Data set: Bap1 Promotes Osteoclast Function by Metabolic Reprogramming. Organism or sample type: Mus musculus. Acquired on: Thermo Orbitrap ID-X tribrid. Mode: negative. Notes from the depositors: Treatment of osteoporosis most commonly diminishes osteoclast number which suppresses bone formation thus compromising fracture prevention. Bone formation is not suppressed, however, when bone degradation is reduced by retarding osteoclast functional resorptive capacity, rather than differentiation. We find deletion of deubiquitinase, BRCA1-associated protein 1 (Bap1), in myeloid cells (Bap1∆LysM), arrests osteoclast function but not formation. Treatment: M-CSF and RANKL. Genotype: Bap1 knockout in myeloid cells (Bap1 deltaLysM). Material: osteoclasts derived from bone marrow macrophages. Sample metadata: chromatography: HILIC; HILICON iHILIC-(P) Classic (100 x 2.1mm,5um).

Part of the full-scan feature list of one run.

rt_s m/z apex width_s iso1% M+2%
465 94.981 2.4e5 8 - -
469 96.960 3.2e5 8 0 1
469 94.981 2.6e5 30 - -
471 505.989 1.8e5 9 6 2
471 96.959 4.5e4 10 3 19
472 96.960 1.2e6 8 0 5
474 194.927 2.4e5 8 - -
476 96.960 1.2e6 10 0 5
478 742.065 5.6e4 11 20 -
478 742.071 5.0e4 11 22 -
480 402.011 4.2e4 10 7 -
482 96.970 5.2e4 21 - -
486 91.022 1.2e5 11 - -
488 611.144 4.2e6 9 24 6
488 305.069 1.3e6 9 25 -
488 255.233 2.8e5 50 16 1
488 306.067 1.1e5 9 20 -
488 67.906 9.3e4 7 - -
488 67.905 8.5e4 7 - -
488 633.126 7.3e4 9 19 6
488 247.057 4.0e4 9 10 -
489 94.981 2.7e5 45 - -
489 174.957 2.4e5 7 - -
489 156.946 1.7e5 7 - -
489 283.264 8.7e4 88 17 -
489 112.986 4.8e4 58 4 -
493 354.061 1.6e5 7 7 3
495 191.019 3.7e5 6 6 -
497 174.957 4.9e5 8 - -
500 191.020 1.8e6 11 7 1
500 111.009 8.7e4 13 4 -
502 156.946 4.2e5 13 - -
512 174.957 6.5e5 15 - -
512 156.946 4.4e5 9 1 -
519 174.957 7.0e5 11 - -
519 156.946 5.0e5 9 - -
525 350.920 5.5e4 72 2 2
527 94.981 2.0e5 8 - -
531 234.924 5.0e4 34 - -
538 579.026 2.2e5 10 8 3
544 255.233 1.7e5 25 - -
546 91.022 1.2e5 10 - -
557 234.924 5.3e4 17 - -
561 94.981 2.1e5 19 - -
561 112.986 4.2e4 29 - -
563 196.939 4.5e4 29 - -
571 196.939 4.5e4 51 - -
573 234.924 5.5e4 47 - -
575 94.981 1.9e5 8 - -
580 91.022 1.2e5 13 - -
592 94.981 2.1e5 25 - -
592 91.022 1.3e5 67 - -
605 94.981 1.8e5 8 - -
609 94.981 2.0e5 21 - -
609 112.986 4.3e4 53 - -
618 238.892 7.2e5 11 0 1
618 174.957 4.3e5 13 - -
618 118.942 1.1e5 11 1 -
620 234.924 4.1e4 25 - -
628 94.981 2.0e5 12 - -
630 174.957 4.3e5 8 - -
630 156.946 2.9e5 8 - -
632 255.233 1.6e5 12 - -
639 174.957 4.3e5 10 - -
639 156.946 2.8e5 8 - -
639 94.981 2.1e5 35 - -
645 173.104 1.2e5 13 6 -
645 131.083 4.3e4 13 7 -
647 174.957 4.2e5 17 - -
647 156.946 2.9e5 38 - -
666 255.233 1.6e5 47 - -
668 174.957 3.9e5 39 - -
668 94.981 1.9e5 21 - -
676 91.022 1.3e5 12 - -
678 196.939 4.4e4 63 - -
680 94.981 1.8e5 17 - -
680 91.022 1.3e5 33 - -
693 94.981 1.9e5 12 - -
695 100.986 1.1e5 10 - -
697 196.939 7.1e4 10 - -
699 100.986 2.1e5 6 - -
699 144.975 1.3e5 8 - -
701 166.957 3.0e5 9 - -
703 268.924 1.2e5 7 - -
705 188.939 7.4e5 6 3 -
705 181.009 5.0e4 6 - -
706 99.007 2.2e5 7 2 -
706 190.955 5.7e4 7 - -
706 182.989 5.6e4 5 - -
706 84.991 5.3e4 23 - -
708 334.896 8.8e5 10 2 1
708 294.904 7.8e5 12 2 1
708 400.868 7.6e5 9 2 -
708 310.935 3.1e5 10 3 1
708 376.907 2.0e5 10 4 -
708 347.886 2.0e5 9 3 -
708 367.882 1.3e5 9 7 -
708 440.860 1.3e5 10 - -
708 612.799 9.2e4 12 11 -
708 244.963 8.7e4 14 - -
708 416.901 8.3e4 10 6 -
708 612.791 6.4e4 10 - -
708 171.960 5.9e4 16 - -
708 256.927 4.8e4 14 - -
708 482.868 4.7e4 12 12 -
708 188.938 4.6e4 18 - -
708 147.963 4.6e4 9 - -
708 286.974 4.6e4 12 - -
710 166.957 1.6e6 16 2 1
710 100.986 1.5e6 10 1 1
710 228.932 1.5e6 14 2 1
710 188.939 1.4e6 12 2 1
710 144.975 1.2e6 7 2 1
710 162.960 9.7e5 12 1 1
710 204.971 6.5e5 16 2 1
710 122.968 6.5e5 17 1 1
710 268.925 5.7e5 10 2 1
710 164.978 5.7e5 17 - -
710 270.943 4.7e5 14 4 1
710 99.006 2.7e5 7 2 -
710 506.835 1.1e5 12 8 -
710 506.830 9.9e4 12 9 -
710 272.922 9.7e4 12 - -
710 141.017 9.5e4 12 4 -
710 416.898 9.4e4 14 5 -
710 181.009 9.4e4 12 - -
710 182.989 8.7e4 10 - -
710 202.953 7.8e4 14 - -
710 150.962 7.5e4 16 - -
710 482.873 6.0e4 10 9 -
710 84.991 5.7e4 12 - -
710 546.828 5.2e4 10 9 -
710 96.988 5.2e4 16 - -
710 296.919 4.6e4 10 - -
712 204.913 1.9e5 5 - -
712 244.906 1.7e5 5 - -
712 184.968 1.7e5 14 - -
712 142.996 1.6e5 14 3 -
712 160.949 1.3e5 5 - -
712 182.931 1.1e5 5 - -
712 246.981 5.1e4 14 - -
712 138.999 4.7e4 17 - -
713 456.836 6.3e4 9 - -
713 355.872 6.3e4 7 - -
713 408.854 6.1e4 9 - -
713 375.868 4.6e4 7 - -
713 522.809 4.6e4 9 - -
713 522.804 4.6e4 9 - -
715 350.870 2.3e5 12 2 4
715 180.952 2.0e5 7 3 -
715 416.842 1.7e5 10 4 4
715 392.880 6.0e4 15 - -
715 72.970 4.1e4 7 - -
717 160.949 6.4e5 7 2 8
717 116.959 5.6e5 7 - -
717 244.906 5.5e5 7 2 5
717 310.878 3.8e5 12 2 5
717 220.887 1.9e5 5 3 -
717 138.941 1.9e5 7 - -
717 286.916 1.4e5 14 4 6
717 326.909 1.0e5 10 - -
717 158.970 7.9e4 7 3 6
717 141.017 4.7e4 14 - -
717 288.896 4.7e4 12 - -
718 204.913 6.6e5 10 2 6
718 182.931 5.0e5 16 2 6
718 178.934 1.6e5 14 - -
718 220.945 9.8e4 16 - -
718 366.844 8.7e4 12 - -
718 432.817 6.7e4 12 - -
718 342.882 4.2e4 12 - -
720 100.986 1.4e6 17 - -
720 180.952 2.0e5 12 4 6
720 326.851 1.6e5 12 3 11
720 91.022 1.2e5 27 - -
720 302.890 5.5e4 14 - -
722 116.960 6.8e5 7 1 7
722 220.887 3.0e5 11 2 11
722 260.880 2.3e5 12 - -
722 158.970 7.6e4 11 3 7
722 114.980 6.8e4 20 - -
722 198.905 6.0e4 18 - -
722 342.825 5.0e4 11 - -
724 91.022 1.0e5 9 - -
724 72.970 7.3e4 20 - -
724 236.861 5.0e4 14 - -
725 116.960 5.3e5 5 1 9
727 94.981 1.4e5 6 - -
731 116.960 3.6e5 11 - -
731 174.957 1.4e5 11 - -
735 116.959 3.3e5 10 - -
739 174.957 2.4e5 8 - -
740 156.946 1.8e5 17 - -
740 91.022 1.4e5 21 - -
742 94.981 1.8e5 14 - -
746 116.960 4.8e4 10 - -
750 94.981 1.9e5 21 - -
752 174.957 3.0e5 17 - -
752 156.946 2.1e5 19 - -
758 91.022 1.4e5 25 - -
758 196.939 4.5e4 71 - -
758 112.986 4.1e4 33 - -
766 174.957 3.0e5 25 - -
766 91.022 1.4e5 12 - -
768 156.946 2.1e5 23 - -
768 255.233 1.4e5 12 - -
769 91.022 1.4e5 25 - -
771 94.981 1.8e5 19 - -
785 255.233 1.4e5 44 - -
793 174.957 3.1e5 15 - -
793 94.981 1.8e5 8 - -
793 91.022 1.4e5 8 - -
802 156.946 2.2e5 23 - -
802 91.022 1.4e5 23 - -
804 174.957 3.1e5 14 - -
810 83.025 4.1e4 29 - -
812 94.981 1.7e5 19 - -
812 89.024 4.3e4 14 - -
820 156.946 2.2e5 10 - -
822 112.986 4.1e4 14 - -
825 94.981 1.7e5 27 - -
825 89.024 4.4e4 29 - -
829 94.981 1.6e5 14 - -
829 255.233 1.4e5 29 - -
831 91.022 1.4e5 20 - -
835 174.957 3.2e5 41 - -
837 156.946 2.2e5 23 - -
851 156.946 2.1e5 10 - -
855 94.981 1.5e5 18 - -
855 91.022 1.3e5 6 - -
857 91.022 1.3e5 12 - -
867 91.022 1.3e5 35 - -
869 89.024 4.4e4 47 - -
871 94.981 1.5e5 18 - -
872 174.957 2.8e5 35 - -
876 83.025 4.8e4 57 - -
880 91.022 1.3e5 12 - -
884 83.025 4.7e4 10 - -
888 255.233 1.3e5 37 - -
888 83.025 5.2e4 14 - -
888 112.986 4.2e4 76 - -
890 156.946 1.9e5 17 - -
890 94.981 1.5e5 27 - -
890 91.022 1.4e5 45 - -
890 89.024 4.6e4 10 - -
898 91.022 1.3e5 8 - -
898 89.024 4.8e4 17 - -
905 156.946 1.8e5 10 - -
911 91.022 1.3e5 14 - -
913 83.025 5.0e4 35 - -
915 174.957 2.7e5 23 - -
923 156.946 1.8e5 10 - -
931 156.946 1.7e5 19 - -
938 94.981 1.4e5 10 - -
942 94.981 1.5e5 37 - -
944 83.025 4.9e4 10 - -
950 83.025 4.7e4 12 - -
